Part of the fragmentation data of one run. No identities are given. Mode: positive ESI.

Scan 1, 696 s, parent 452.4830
97.0698  13; 111.1197  26; 112.1098  14; 137.1363  18; 140.1366  13; 158.1969  14; 168.0570  14; 170.0602  14; 176.0618  15; 186.2226  21; 196.2059  16; 207.1732  17; 214.2458  19; 237.2340  18; 242.2798  39; 243.3013  18; 252.2667  59; 257.1873  13; 266.2985  14; 275.1593  17; 277.1844  14; 280.3010  14; 284.2936  100; 285.2932  17; 320.3312  17; 329.2159  18; 337.1225  16; 352.3507  23

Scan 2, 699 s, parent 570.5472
104.0718  8; 122.0854  6; 124.0893  6; 163.0541  5; 215.0847  5; 226.2525  5; 232.1028  5; 251.2319  5; 256.2510  5; 258.2847  5; 283.2637  26; 284.2674  5; 287.3105  5; 291.2598  5; 300.2820  9; 311.2942  100; 312.3002  26; 312.3404  5; 314.3360  5; 316.1926  4; 370.3491  5; 388.3343  13; 521.5931  5; 567.4858  5; 568.4963  5; 568.5656  6; 568.6194  5; 570.5510  9

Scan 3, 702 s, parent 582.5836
107.0682  14; 111.1153  13; 124.0884  17; 135.0047  13; 162.0502  15; 215.1457  15; 251.0173  13; 258.2722  19; 265.2741  13; 268.2931  13; 282.3129  34; 284.3056  13; 285.1878  16; 286.3053  13; 298.3099  29; 299.3179  14; 311.2942  48; 311.3538  14; 312.2959  17; 335.3288  13; 493.5534  14; 520.5827  36; 522.5860  17; 523.7011  15; 579.4119  14; 579.5013  29; 580.6245  16; 582.5822  100

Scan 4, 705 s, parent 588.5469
124.0896  17; 129.1304  15; 162.0542  16; 165.0414  14; 166.1029  14; 217.1873  13; 245.1760  10; 280.2956  11; 305.2971  24; 306.2738  85; 307.3005  21; 308.2954  100; 309.2888  18; 318.1976  11; 323.3014  63; 325.3214  45; 326.3244  12; 327.3441  15; 335.1810  12; 360.3416  12; 471.2876  11; 491.1726  12; 529.4502  19; 531.4665  35; 569.5148  21; 586.4741  12; 586.5185  12; 586.5746  13

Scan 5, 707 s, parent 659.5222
121.0606  12; 123.0768  13; 131.0850  13; 135.0867  16; 151.1449  13; 168.0636  14; 175.0150  14; 250.9244  13; 252.3087  13; 263.1592  11; 281.2684  17; 292.2253  11; 305.2400  21; 311.2993  12; 327.2327  14; 399.2294  12; 406.4232  11; 435.2061  13; 492.5528  12; 515.3696  12; 539.4858  22; 591.4796  12; 597.5336  12; 599.4918  53; 600.5027  16; 657.4954  24; 657.5616  21; 659.5161  100

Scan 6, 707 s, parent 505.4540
124.0868  50; 124.1289  45; 135.1192  37; 191.1750  38; 205.0884  37; 215.1125  43; 217.1202  42; 240.2766  51; 242.2784  45; 254.2761  51; 254.2991  43; 256.2616  100; 268.3153  41; 282.3110  47; 284.2871  89; 289.3036  42; 296.3247  38; 306.3214  41; 308.3183  40; 322.2178  40; 329.2139  37; 365.2949  48; 367.4219  40; 449.3918  38; 490.5071  53; 490.5392  67; 502.4696  56; 503.4261  94

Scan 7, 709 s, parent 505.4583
124.0853  33; 125.0149  40; 147.1113  36; 166.1040  42; 238.2617  29; 239.2560  37; 242.2837  37; 250.2495  41; 254.2834  33; 256.2589  100; 270.3101  85; 278.2776  35; 284.2454  36; 284.2915  71; 313.3425  30; 337.1771  42; 369.1904  34; 387.2794  32; 396.4128  34; 453.6777  34; 459.3649  30; 460.8363  32; 479.3000  35; 498.8232  42; 502.3637  41; 503.4329  70; 503.4707  38; 503.5480  51

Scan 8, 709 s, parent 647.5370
95.0804  18; 111.1231  14; 149.0233  17; 151.0946  18; 250.2557  15; 264.2718  68; 265.2695  16; 267.0548  16; 277.0949  16; 279.1637  16; 281.0836  15; 282.2752  39; 284.2990  23; 296.3263  14; 297.2506  14; 363.2708  15; 377.2632  17; 391.3470  14; 584.1861  15; 585.4893  15; 586.4932  29; 587.4966  30; 587.5507  31; 588.5291  32; 601.4753  16; 604.2282  15; 645.5190  100; 645.6197  14

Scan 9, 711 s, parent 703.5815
125.0699  7; 133.0867  8; 133.1050  6; 174.1486  8; 184.0721  100; 185.0730  7; 197.0692  6; 207.1809  7; 265.1081  6; 268.1562  6; 269.2086  7; 311.1632  8; 318.9614  6; 321.3303  6; 341.3243  7; 461.3638  7; 485.5026  6; 487.3396  7; 538.6259  6; 563.4647  6; 565.5287  6; 644.5311  12; 660.3074  6; 699.8803  8; 701.5738  17; 701.6466  6; 701.6804  14; 703.5820  22

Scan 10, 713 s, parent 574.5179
99.1074  11; 125.1261  11; 127.1421  9; 151.1190  8; 161.0977  10; 177.1608  9; 240.0531  8; 250.9639  9; 283.2584  23; 284.2618  10; 286.3138  11; 291.2256  10; 310.9227  8; 311.2909  12; 311.3329  8; 312.2968  36; 313.2970  14; 382.1986  8; 473.4643  8; 515.4995  8; 517.4487  16; 571.4112  9; 571.5142  14; 571.6021  8; 572.5238  14; 572.5812  17; 572.8684  8; 574.5204  100

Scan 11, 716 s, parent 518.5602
123.1121  28; 138.0977  23; 148.0836  21; 155.1821  22; 166.0799  23; 191.1749  21; 194.0746  20; 211.0497  21; 212.9978  18; 230.0884  18; 238.2469  19; 267.1310  19; 267.2838  28; 268.3072  25; 270.3130  52; 282.1860  19; 290.1865  25; 312.3208  20; 367.1816  24; 374.3011  21; 376.3038  18; 459.4048  18; 493.5239  21; 515.4679  23; 515.5281  24; 516.5120  47; 516.5544  29; 518.5595  100

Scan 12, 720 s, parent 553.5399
95.0881  6; 98.9926  6; 226.2479  8; 250.2463  7; 252.2673  19; 254.2848  17; 264.2675  100; 265.2706  37; 266.2817  7; 268.2524  6; 268.2955  11; 269.2998  6; 282.2800  23; 282.3142  34; 283.3109  12; 283.3453  6; 285.2853  5; 296.2884  8; 360.3629  6; 464.5145  11; 492.5477  13; 506.5609  7; 510.5738  10; 511.5515  8; 534.5592  14; 534.5923  7; 550.6128  7; 551.6214  5

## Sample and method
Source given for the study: Homo sapiens
Acquired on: maXis
Run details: dose: pH 5.5
Project: WinCF pH Experiment Dec 2015
Repository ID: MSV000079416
